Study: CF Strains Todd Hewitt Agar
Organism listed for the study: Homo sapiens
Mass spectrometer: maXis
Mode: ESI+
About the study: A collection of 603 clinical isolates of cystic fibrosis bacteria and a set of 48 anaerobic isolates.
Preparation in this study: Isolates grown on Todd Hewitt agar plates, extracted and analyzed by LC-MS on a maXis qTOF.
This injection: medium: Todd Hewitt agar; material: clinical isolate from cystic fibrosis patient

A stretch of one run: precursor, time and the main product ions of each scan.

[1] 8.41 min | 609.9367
(608.314, 305) (606.357, 466) (603.416, 316) (594.580, 344) (590.936, 322) (573.324, 422) (545.357, 328) (505.328, 311) (495.298, 355) (447.281, 494)
(413.719, 305) (404.828, 383) (355.070, 383) (353.329, 355) (353.266, 921) (339.786, 350) (329.206, 311) (313.193, 588) (293.178, 316) (275.195, 316)
(274.196, 305) (244.164, 394) (237.102, 322) (233.171, 655) (215.167, 688) (215.141, 611) (199.135, 328) (186.122, 999) (178.121, 339) (176.137, 344)
(175.129, 316) (140.950, 333) (140.095, 322) (136.107, 316) (117.092, 827) (69.007, 344)

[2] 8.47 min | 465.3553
(465.355, 999) (463.356, 67) (463.317, 63) (463.287, 52) (440.274, 63) (418.338, 89) (410.298, 54) (406.281, 72) (395.780, 50) (392.295, 52)
(389.242, 82) (375.174, 56) (353.279, 95) (331.218, 61) (328.345, 67) (322.161, 98) (311.293, 95) (311.121, 72) (269.033, 107) (267.145, 59)
(266.188, 65) (260.959, 70) (254.139, 65) (236.130, 98) (219.110, 87) (186.954, 74) (184.947, 117) (182.118, 107) (178.052, 69) (176.073, 120)
(164.982, 95) (164.929, 115) (103.053, 67) (95.033, 109) (88.039, 91)

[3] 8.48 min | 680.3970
(680.403, 93) (678.422, 61) (677.405, 93) (664.575, 48) (620.376, 70) (598.932, 55) (598.390, 72) (538.377, 91) (509.446, 82) (495.509, 53)
(487.295, 50) (466.425, 47) (440.260, 119) (440.207, 54) (421.242, 47) (390.193, 49) (370.184, 78) (368.237, 59) (361.243, 51) (354.336, 49)
(354.269, 269) (353.267, 999) (352.255, 49) (349.313, 91) (347.188, 47) (337.967, 60) (333.168, 52) (301.153, 53) (255.821, 58) (244.845, 47)
(242.279, 57) (203.111, 61) (183.066, 49) (166.051, 60) (164.154, 48) (117.090, 55)

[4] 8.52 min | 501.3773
(501.378, 999) (499.307, 93) (498.247, 59) (474.293, 66) (443.362, 83) (442.245, 68) (442.002, 64) (430.654, 66) (351.274, 85) (331.208, 64)
(324.158, 67) (304.266, 62) (241.139, 69) (225.118, 54) (223.068, 106) (221.053, 93) (218.921, 68) (210.123, 59) (206.122, 56) (197.075, 85)
(195.072, 51) (195.053, 77) (194.052, 64) (184.954, 57) (183.063, 88) (179.072, 61) (170.048, 85) (165.090, 68) (151.076, 117) (141.052, 54)
(137.060, 77) (135.082, 62) (134.063, 79) (133.070, 57) (125.027, 84) (111.045, 88)

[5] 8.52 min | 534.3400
(534.339, 999) (532.380, 55) (502.397, 53) (476.326, 42) (475.281, 46) (474.325, 55) (466.369, 42) (433.273, 52) (422.304, 55) (422.217, 244)
(381.026, 56) (366.148, 83) (363.172, 59) (357.979, 63) (337.241, 67) (335.226, 62) (334.187, 50) (326.162, 51) (319.227, 52) (313.109, 61)
(307.111, 54) (304.214, 41) (285.137, 53) (282.284, 44) (278.231, 49) (259.209, 53) (254.979, 61) (249.123, 69) (248.166, 46) (238.289, 42)
(223.112, 56) (222.112, 51) (190.134, 47) (166.085, 62) (163.134, 41) (124.045, 54)

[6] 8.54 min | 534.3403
(534.340, 999) (532.432, 34) (479.279, 50) (478.303, 60) (478.268, 101) (477.339, 33) (476.351, 34) (474.158, 31) (449.806, 33) (424.227, 51)
(423.325, 39) (423.289, 36) (423.223, 59) (422.328, 46) (422.215, 287) (419.322, 46) (403.102, 31) (391.213, 38) (378.322, 32) (363.215, 47)
(348.148, 33) (340.182, 32) (310.108, 36) (284.114, 36) (267.002, 36) (266.132, 33) (251.115, 33) (247.121, 41) (238.114, 32) (222.111, 49)
(221.151, 38) (221.116, 61) (205.102, 44) (164.936, 39) (138.095, 35) (136.107, 33)

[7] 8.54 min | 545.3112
(527.312, 115) (474.243, 108) (472.224, 99) (471.244, 205) (465.330, 113) (416.182, 141) (389.250, 113) (382.221, 102) (335.145, 104) (324.187, 145)
(323.185, 923) (291.363, 102) (285.147, 141) (277.068, 110) (268.122, 156) (267.123, 999) (247.171, 100) (238.145, 95) (238.107, 99) (216.139, 97)
(215.143, 102) (205.122, 125) (164.121, 104) (163.112, 575) (161.081, 268) (160.882, 102) (159.079, 197) (150.064, 166) (149.058, 136) (148.122, 95)
(147.081, 102) (145.068, 95) (141.069, 93) (108.055, 104) (101.062, 112) (86.095, 117)

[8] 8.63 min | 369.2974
(369.296, 999) (367.314, 90) (346.022, 72) (336.332, 59) (327.348, 50) (327.233, 72) (325.328, 90) (325.082, 66) (324.326, 290) (308.290, 79)
(306.885, 83) (260.122, 64) (254.288, 116) (247.161, 62) (236.854, 48) (232.100, 81) (231.089, 117) (216.142, 90) (215.135, 74) (210.131, 86)
(202.115, 104) (199.150, 83) (191.884, 93) (186.094, 104) (179.096, 78) (156.174, 97) (154.860, 88) (153.050, 129) (141.050, 74) (104.994, 102)
(92.104, 72)

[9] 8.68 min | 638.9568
(619.404, 320) (582.261, 310) (579.482, 325) (559.329, 344) (545.382, 301) (505.330, 664) (465.288, 393) (448.298, 330) (447.394, 291) (447.297, 306)
(429.278, 422) (379.220, 301) (362.870, 276) (325.271, 451) (313.199, 286) (302.707, 320) (302.214, 310) (291.215, 543) (273.187, 359) (255.153, 364)
(250.936, 267) (244.169, 296) (233.172, 562) (215.146, 999) (205.159, 296) (197.121, 296) (187.128, 310) (186.121, 592) (175.131, 383) (166.123, 373)
(157.113, 301) (150.140, 330) (117.096, 592) (103.887, 271) (101.097, 310) (97.080, 306)

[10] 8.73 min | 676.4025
(676.403, 999) (673.382, 86) (617.388, 147) (616.386, 189) (614.345, 78) (563.386, 62) (557.356, 61) (551.320, 68) (546.393, 64) (504.247, 102)
(495.367, 75) (461.304, 62) (433.173, 78) (419.155, 67) (418.305, 62) (369.149, 66) (366.196, 73) (362.253, 60) (324.175, 86) (307.175, 102)
(306.170, 133) (288.160, 85) (277.289, 68) (276.162, 91) (261.171, 67) (260.162, 85) (248.162, 71) (241.120, 64) (230.147, 65) (219.133, 67)
(216.124, 74) (196.839, 60) (175.132, 60) (115.082, 77) (111.049, 66) (54.927, 66)

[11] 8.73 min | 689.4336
(689.433, 999) (686.437, 196) (630.419, 294) (629.414, 316) (626.366, 138) (608.428, 223) (607.435, 311) (601.386, 161) (551.628, 143) (551.500, 309)
(549.482, 326) (535.597, 135) (517.287, 271) (495.311, 173) (436.284, 238) (435.276, 146) (421.466, 173) (411.999, 148) (398.195, 135) (379.223, 188)
(377.313, 138) (362.764, 161) (335.264, 153) (333.216, 133) (305.185, 193) (295.081, 143) (291.195, 135) (277.157, 166) (265.111, 213) (239.222, 236)
(229.162, 138) (215.100, 143) (203.131, 135) (199.152, 161) (120.098, 143) (107.094, 206)

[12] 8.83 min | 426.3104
(424.316, 338) (423.275, 354) (407.135, 354) (381.262, 441) (367.348, 393) (339.189, 362) (327.294, 409) (325.347, 338) (315.117, 520) (313.277, 409)
(303.208, 433) (301.170, 346) (301.097, 488) (300.266, 685) (299.254, 999) (269.036, 401) (256.185, 464) (226.115, 425) (204.121, 425) (203.017, 425)
(189.009, 409) (185.064, 370) (179.077, 464) (175.133, 520) (167.034, 441) (165.097, 386) (159.112, 551) (156.104, 456) (141.059, 527) (140.071, 378)
(125.132, 331) (123.112, 456) (109.101, 456) (101.103, 527) (95.089, 401) (81.068, 449)

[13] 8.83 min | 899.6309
(833.389, 58) (767.448, 64) (757.234, 57) (686.444, 48) (613.370, 62) (603.465, 54) (549.366, 68) (516.480, 48) (512.737, 52) (510.245, 56)
(506.336, 130) (505.403, 65) (505.336, 211) (504.404, 62) (504.329, 999) (503.320, 62) (503.109, 51) (502.311, 304) (501.354, 56) (471.245, 60)
(467.223, 57) (423.272, 73) (419.319, 51) (418.317, 64) (415.419, 72) (407.359, 51) (393.327, 51) (375.909, 54) (370.866, 48) (299.158, 61)
(286.918, 52) (225.162, 69) (206.139, 67) (140.071, 70) (85.103, 64) (80.948, 75)

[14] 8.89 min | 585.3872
(585.383, 211) (583.371, 69) (528.325, 232) (473.271, 157) (422.262, 217) (421.255, 999) (413.236, 70) (411.276, 70) (352.212, 68) (336.198, 70)
(335.192, 178) (318.176, 80) (317.188, 178) (309.130, 72) (299.864, 79) (289.187, 114) (283.264, 98) (281.141, 80) (280.160, 102) (278.143, 94)
(269.101, 71) (262.184, 68) (262.140, 72) (260.121, 115) (246.147, 103) (242.119, 96) (239.123, 74) (232.131, 85) (227.124, 111) (223.141, 81)
(216.214, 81) (216.137, 71) (205.168, 102) (181.980, 71) (153.053, 92) (139.129, 74)

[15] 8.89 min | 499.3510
(499.349, 380) (442.296, 256) (441.065, 93) (390.198, 103) (387.223, 178) (361.095, 99) (356.268, 114) (339.269, 100) (338.248, 93) (337.222, 144)
(336.222, 346) (335.219, 999) (330.169, 250) (303.159, 179) (279.235, 105) (254.136, 167) (253.128, 93) (252.123, 261) (237.125, 96) (236.126, 230)
(234.111, 219) (223.102, 127) (209.115, 127) (207.105, 131) (197.040, 103) (190.121, 165) (189.052, 94) (188.105, 90) (173.097, 99) (163.039, 90)
(153.830, 100) (148.076, 103) (137.060, 162) (116.064, 119) (110.845, 99) (93.070, 94)

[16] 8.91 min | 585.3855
(585.383, 308) (529.325, 184) (528.328, 132) (471.244, 64) (422.258, 323) (421.327, 71) (421.255, 999) (415.118, 68) (413.233, 95) (373.799, 71)
(362.240, 83) (335.196, 297) (317.183, 152) (288.948, 65) (281.181, 71) (281.135, 142) (280.151, 108) (266.180, 64) (260.122, 88) (259.173, 68)
(248.102, 77) (247.148, 65) (242.122, 70) (239.812, 86) (234.111, 76) (217.145, 73) (216.144, 64) (205.170, 91) (194.123, 70) (176.062, 70)
(173.115, 76) (159.038, 68) (155.080, 73) (137.022, 70) (93.026, 71) (82.092, 68)

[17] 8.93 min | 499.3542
(499.356, 999) (442.295, 332) (422.299, 109) (386.231, 119) (336.220, 309) (335.218, 949) (330.167, 111) (310.213, 111) (300.204, 121) (291.170, 161)
(258.147, 119) (254.137, 135) (248.153, 133) (247.095, 123) (239.170, 115) (236.126, 169) (235.114, 123) (234.142, 111) (233.160, 109) (230.036, 115)
(225.121, 107) (211.103, 119) (209.107, 109) (208.137, 125) (207.105, 131) (205.135, 117) (191.105, 135) (188.103, 105) (180.111, 127) (177.100, 117)
(163.110, 149) (161.104, 121) (161.063, 139) (160.076, 111) (151.093, 107) (110.104, 157)

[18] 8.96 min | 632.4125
(632.411, 999) (630.398, 214) (629.409, 240) (576.379, 92) (575.357, 147) (572.393, 247) (523.248, 99) (521.287, 86) (520.338, 68) (520.290, 130)
(518.270, 89) (506.351, 58) (500.282, 64) (463.225, 138) (461.265, 66) (460.263, 93) (424.261, 51) (420.267, 59) (379.293, 52) (373.166, 53)
(363.249, 58) (348.141, 76) (308.149, 93) (306.137, 68) (289.142, 51) (279.166, 51) (269.103, 75) (252.089, 59) (248.122, 74) (243.295, 68)
(230.971, 57) (229.123, 55) (223.088, 56) (209.118, 56) (202.216, 58) (146.022, 100)

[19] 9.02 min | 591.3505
(591.349, 999) (589.472, 153) (589.423, 185) (589.342, 328) (535.409, 155) (531.329, 268) (530.346, 113) (523.237, 123) (506.387, 121) (459.322, 153)
(438.281, 113) (419.206, 177) (389.179, 117) (363.199, 129) (362.207, 115) (321.140, 121) (311.187, 115) (304.156, 175) (299.149, 189) (288.121, 125)
(281.137, 499) (263.129, 248) (262.143, 127) (260.134, 113) (259.109, 121) (245.116, 111) (235.174, 131) (235.134, 377) (207.136, 121) (199.105, 123)
(190.126, 155) (188.157, 117) (177.085, 117) (163.070, 149) (161.097, 137) (157.087, 151)

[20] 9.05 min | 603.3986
(603.399, 999) (601.393, 62) (544.382, 131) (543.376, 342) (542.347, 69) (523.393, 59) (522.400, 51) (521.395, 102) (492.275, 52) (491.276, 68)
(447.288, 57) (431.251, 78) (417.272, 79) (414.212, 71) (410.275, 68) (409.333, 55) (409.270, 245) (389.207, 100) (363.192, 82) (361.207, 86)
(353.203, 54) (335.197, 68) (334.122, 65) (333.145, 59) (325.211, 183) (307.210, 117) (301.191, 62) (292.150, 84) (280.216, 108) (274.143, 71)
(273.118, 66) (250.140, 60) (248.153, 51) (234.107, 68) (223.146, 224) (86.093, 54)

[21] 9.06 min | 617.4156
(617.415, 999) (615.576, 164) (615.403, 106) (615.368, 94) (558.384, 128) (557.387, 244) (536.417, 111) (526.481, 98) (507.144, 94) (505.288, 245)
(502.504, 104) (477.320, 212) (447.263, 98) (446.254, 207) (423.287, 205) (419.311, 113) (418.270, 128) (417.268, 121) (394.812, 133) (365.175, 99)
(344.139, 126) (334.129, 104) (333.142, 113) (311.177, 116) (302.175, 126) (294.132, 94) (293.151, 144) (271.139, 94) (265.151, 96) (239.093, 128)
(236.103, 93) (232.179, 98) (182.078, 93) (153.060, 89) (129.058, 104) (95.087, 101)

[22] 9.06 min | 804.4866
(804.485, 999) (802.551, 180) (802.487, 603) (801.482, 355) (747.460, 148) (745.424, 148) (739.447, 151) (726.498, 267) (720.520, 151) (691.413, 199)
(632.342, 202) (629.296, 145) (569.377, 170) (564.204, 143) (520.276, 151) (505.257, 159) (474.280, 151) (431.269, 162) (419.193, 145) (387.205, 172)
(384.936, 140) (360.153, 221) (357.148, 143) (338.136, 202) (332.185, 143) (320.144, 151) (291.164, 172) (286.182, 172) (283.257, 159) (257.190, 148)
(254.009, 175) (220.132, 162) (197.099, 151) (181.951, 151) (150.093, 154) (84.083, 175)

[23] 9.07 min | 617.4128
(617.416, 999) (588.381, 116) (557.395, 233) (506.296, 113) (505.350, 182) (505.288, 534) (504.270, 134) (463.286, 138) (445.273, 152) (423.283, 138)
(418.310, 98) (418.273, 170) (417.270, 265) (417.091, 98) (416.961, 113) (394.164, 126) (357.266, 121) (355.306, 102) (344.770, 108) (334.128, 105)
(333.140, 190) (311.159, 157) (306.170, 97) (290.089, 115) (269.148, 100) (266.139, 180) (265.125, 102) (264.158, 129) (260.112, 105) (228.080, 105)
(205.136, 115) (199.153, 115) (182.080, 272) (157.189, 102) (118.089, 100) (113.063, 108)

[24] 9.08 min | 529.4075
(529.404, 999) (523.466, 151) (463.309, 172) (461.813, 125) (445.333, 125) (444.346, 172) (425.484, 141) (420.036, 136) (399.896, 141) (370.258, 125)
(365.834, 175) (344.106, 125) (326.313, 123) (320.041, 136) (316.166, 128) (310.129, 143) (282.812, 130) (265.164, 154) (258.142, 177) (256.728, 167)
(252.112, 143) (240.125, 167) (225.070, 159) (223.113, 164) (212.127, 313) (211.058, 232) (201.090, 141) (184.071, 164) (179.071, 136) (168.033, 183)
(161.064, 128) (156.067, 235) (147.089, 123) (107.970, 128) (105.874, 180) (96.051, 138)

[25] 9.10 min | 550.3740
(550.371, 999) (491.369, 175) (490.362, 236) (438.247, 375) (416.273, 220) (388.281, 218) (378.227, 461) (336.179, 193) (332.223, 293) (323.164, 336)
(322.225, 159) (322.166, 947) (318.209, 223) (308.186, 145) (305.154, 211) (304.153, 329) (298.346, 157) (287.154, 148) (280.107, 184) (277.165, 211)
(276.163, 660) (263.125, 220) (262.143, 234) (247.124, 159) (238.107, 152) (235.136, 245) (235.044, 159) (233.881, 145) (217.125, 459) (203.108, 145)
(189.125, 148) (169.145, 164) (168.164, 184) (87.045, 170) (86.015, 152) (79.057, 145)

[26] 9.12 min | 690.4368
(690.438, 999) (688.412, 259) (687.436, 278) (686.446, 303) (631.413, 243) (630.427, 468) (629.411, 936) (613.064, 228) (608.441, 256) (607.436, 437)
(578.323, 338) (573.424, 205) (563.371, 263) (552.508, 240) (551.505, 800) (549.491, 281) (541.307, 202) (495.307, 221) (473.312, 196) (435.283, 762)
(361.292, 275) (333.214, 209) (307.171, 199) (300.159, 361) (295.164, 196) (273.170, 199) (260.125, 196) (251.136, 209) (250.029, 221) (231.149, 209)
(222.156, 215) (221.153, 212) (186.122, 259) (176.063, 199) (123.118, 202) (84.083, 247)

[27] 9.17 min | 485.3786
(485.378, 999) (483.295, 51) (483.264, 61) (482.347, 77) (482.248, 77) (467.931, 50) (441.323, 54) (428.234, 56) (427.497, 65) (425.769, 100)
(416.245, 64) (411.186, 97) (404.862, 58) (386.183, 50) (385.453, 54) (382.111, 42) (377.181, 100) (347.201, 94) (311.277, 82) (305.090, 45)
(291.121, 61) (260.150, 74) (257.144, 80) (240.151, 91) (198.070, 86) (184.881, 83) (178.096, 54) (174.084, 77) (169.108, 103) (152.035, 56)
(144.859, 48) (138.095, 62) (81.072, 126)

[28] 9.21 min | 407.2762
(407.277, 410) (405.308, 73) (405.120, 69) (397.236, 37) (391.657, 85) (367.211, 49) (364.272, 99) (364.204, 88) (360.318, 76) (359.187, 63)
(357.137, 85) (301.194, 84) (299.261, 43) (297.158, 87) (296.157, 185) (295.186, 111) (295.150, 999) (293.318, 46) (289.182, 41) (284.090, 120)
(262.944, 55) (241.040, 38) (184.891, 76) (184.035, 93) (183.809, 58) (183.025, 352) (177.162, 50) (170.053, 73) (145.104, 92) (142.123, 35)
(135.114, 95) (124.936, 49) (111.846, 93)

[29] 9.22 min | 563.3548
(563.353, 999) (561.397, 291) (561.341, 291) (560.447, 106) (560.393, 274) (532.390, 87) (526.581, 91) (503.327, 202) (481.266, 131) (451.229, 103)
(449.270, 86) (449.194, 91) (448.263, 210) (401.288, 99) (391.214, 163) (382.303, 106) (364.234, 103) (358.189, 86) (340.113, 113) (339.099, 86)
(337.171, 106) (336.141, 91) (310.308, 84) (294.139, 150) (282.260, 104) (258.262, 96) (257.093, 98) (241.092, 84) (230.156, 96) (226.947, 87)
(191.092, 96) (184.065, 87) (183.117, 94) (172.985, 124) (165.095, 113) (155.103, 123)

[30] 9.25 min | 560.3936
(560.391, 999) (516.290, 139) (515.312, 124) (501.318, 150) (477.309, 118) (453.210, 111) (449.210, 234) (448.266, 311) (433.198, 99) (401.283, 154)
(393.682, 103) (386.266, 107) (336.135, 97) (324.337, 107) (323.947, 107) (318.129, 105) (309.202, 99) (305.183, 105) (299.271, 99) (294.132, 99)
(281.292, 120) (239.090, 227) (237.079, 148) (235.062, 163) (205.193, 103) (205.127, 99) (190.123, 99) (178.121, 101) (177.167, 96) (177.130, 96)
(165.089, 216) (134.102, 116) (121.100, 156) (121.025, 101) (87.045, 133) (82.946, 154)

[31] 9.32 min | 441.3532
(441.353, 999) (439.505, 39) (439.338, 39) (438.525, 37) (438.459, 37) (437.927, 37) (405.247, 53) (402.071, 57) (401.294, 42) (388.030, 49)
(383.002, 36) (366.247, 48) (352.673, 43) (328.201, 59) (301.252, 43) (287.227, 44) (245.143, 41) (242.904, 43) (237.184, 34) (233.160, 53)
(223.153, 40) (209.098, 50) (208.093, 43) (202.861, 43) (184.904, 39) (182.950, 38) (177.087, 43) (172.953, 36) (167.031, 126) (162.051, 43)
(154.079, 37) (148.909, 33) (131.046, 46) (125.022, 76) (111.040, 49) (93.074, 44)

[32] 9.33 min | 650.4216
(650.422, 999) (647.446, 100) (647.398, 96) (646.449, 95) (597.408, 98) (592.410, 119) (591.407, 384) (590.402, 786) (589.369, 143) (570.417, 153)
(569.426, 145) (568.420, 599) (508.398, 146) (479.278, 196) (478.273, 228) (456.294, 364) (439.280, 84) (438.285, 95) (437.203, 84) (397.281, 84)
(396.276, 117) (348.141, 85) (345.166, 119) (344.167, 208) (334.166, 160) (326.156, 287) (288.159, 81) (284.149, 122) (260.111, 89) (251.168, 81)
(247.095, 81) (218.095, 82) (207.150, 96) (194.852, 81) (182.078, 161) (99.096, 104)

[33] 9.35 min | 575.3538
(575.353, 999) (573.431, 510) (573.383, 410) (572.407, 311) (467.110, 152) (466.681, 190) (464.416, 142) (464.281, 155) (464.243, 167) (463.232, 636)
(462.274, 340) (461.283, 425) (460.270, 299) (434.348, 149) (407.278, 155) (389.252, 144) (377.293, 149) (352.116, 237) (351.104, 306) (350.147, 178)
(313.160, 142) (303.187, 142) (295.191, 167) (281.169, 147) (269.106, 175) (267.156, 139) (251.091, 201) (249.137, 160) (205.088, 265) (194.051, 155)
(179.064, 136) (164.067, 173) (163.116, 175) (149.018, 136) (117.090, 155) (97.029, 139)

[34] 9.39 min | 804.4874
(804.488, 999) (802.469, 219) (746.457, 74) (745.474, 74) (744.474, 128) (739.456, 72) (701.410, 68) (670.465, 61) (635.379, 88) (617.339, 74)
(605.351, 70) (563.502, 77) (525.163, 60) (447.384, 61) (421.203, 82) (411.285, 61) (406.257, 67) (406.221, 65) (383.190, 72) (380.750, 84)
(359.296, 73) (339.097, 83) (337.145, 68) (323.151, 66) (314.178, 62) (299.148, 136) (298.172, 60) (286.144, 61) (279.219, 61) (256.960, 60)
(252.127, 70) (248.836, 59) (176.089, 79) (121.106, 90) (117.093, 74) (107.970, 79)

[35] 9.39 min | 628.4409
(572.392, 335) (568.420, 376) (508.389, 380) (488.309, 367) (460.301, 353) (457.290, 280) (456.297, 348) (454.302, 284) (411.291, 330) (396.274, 536)
(390.246, 280) (365.183, 289) (345.179, 302) (325.164, 435) (308.146, 958) (306.133, 445) (303.156, 486) (299.167, 500) (290.135, 335) (284.147, 999)
(271.120, 390) (266.216, 477) (262.152, 307) (254.180, 289) (242.106, 555) (238.150, 293) (224.096, 325) (219.136, 289) (211.098, 307) (209.077, 582)
(201.082, 431) (200.867, 325) (183.069, 504) (172.094, 316) (161.094, 284) (158.053, 330)

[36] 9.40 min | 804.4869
(804.484, 999) (802.469, 142) (749.459, 90) (745.473, 138) (744.468, 130) (717.647, 83) (696.225, 80) (685.440, 83) (678.458, 88) (637.461, 98)
(635.391, 97) (634.358, 75) (630.334, 87) (576.404, 77) (553.367, 91) (538.421, 78) (495.266, 81) (490.989, 77) (474.103, 90) (456.293, 75)
(434.255, 78) (432.231, 92) (422.255, 87) (396.219, 83) (381.154, 75) (378.194, 140) (377.171, 81) (332.189, 94) (314.178, 83) (299.148, 77)
(286.969, 88) (245.137, 77) (244.164, 80) (243.950, 77) (243.100, 84) (230.009, 75)

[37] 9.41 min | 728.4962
(728.493, 420) (726.505, 271) (725.450, 246) (717.492, 104) (704.463, 93) (687.444, 133) (686.442, 378) (685.434, 999) (683.501, 95) (672.826, 95)
(663.438, 101) (591.534, 621) (590.533, 113) (589.521, 300) (585.466, 105) (415.205, 99) (409.264, 95) (389.245, 98) (333.821, 99) (324.148, 101)
(311.160, 95) (311.116, 128) (303.198, 93) (302.213, 127) (273.184, 96) (233.179, 221) (211.118, 104) (187.125, 104) (186.126, 140) (183.217, 114)
(182.032, 101) (177.121, 95) (177.104, 96) (173.129, 117) (164.005, 220) (117.091, 206)

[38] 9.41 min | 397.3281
(397.331, 999) (393.209, 118) (379.307, 98) (353.233, 113) (352.180, 80) (341.279, 113) (307.956, 69) (301.108, 134) (296.291, 116) (247.243, 140)
(244.307, 98) (233.085, 96) (184.889, 89) (180.995, 125) (174.988, 111) (143.978, 120) (95.068, 113)

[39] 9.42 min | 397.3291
(397.329, 999) (395.270, 64) (380.309, 59) (354.827, 48) (338.304, 134) (338.132, 75) (320.960, 78) (269.144, 77) (255.122, 109) (209.127, 87)
(176.063, 75) (162.903, 57) (146.980, 69) (137.125, 71) (125.873, 107) (122.982, 64) (122.095, 110) (121.067, 142) (107.968, 98) (90.973, 87)
(79.057, 146)

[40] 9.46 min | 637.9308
(636.402, 943) (635.379, 999) (634.421, 386) (599.211, 108) (576.376, 142) (575.396, 122) (485.358, 108) (469.306, 124) (460.153, 124) (401.452, 115)
(359.218, 135) (351.101, 118) (342.761, 102) (335.163, 156) (325.165, 109) (323.290, 111) (319.219, 115) (288.156, 127) (285.701, 108) (279.177, 109)
(269.098, 163) (265.072, 151) (261.172, 115) (251.090, 152) (229.141, 106) (225.127, 102) (222.824, 142) (209.081, 294) (201.810, 135) (183.096, 104)
(176.073, 108) (175.137, 117) (157.102, 154) (145.083, 108) (134.093, 122) (87.044, 301)
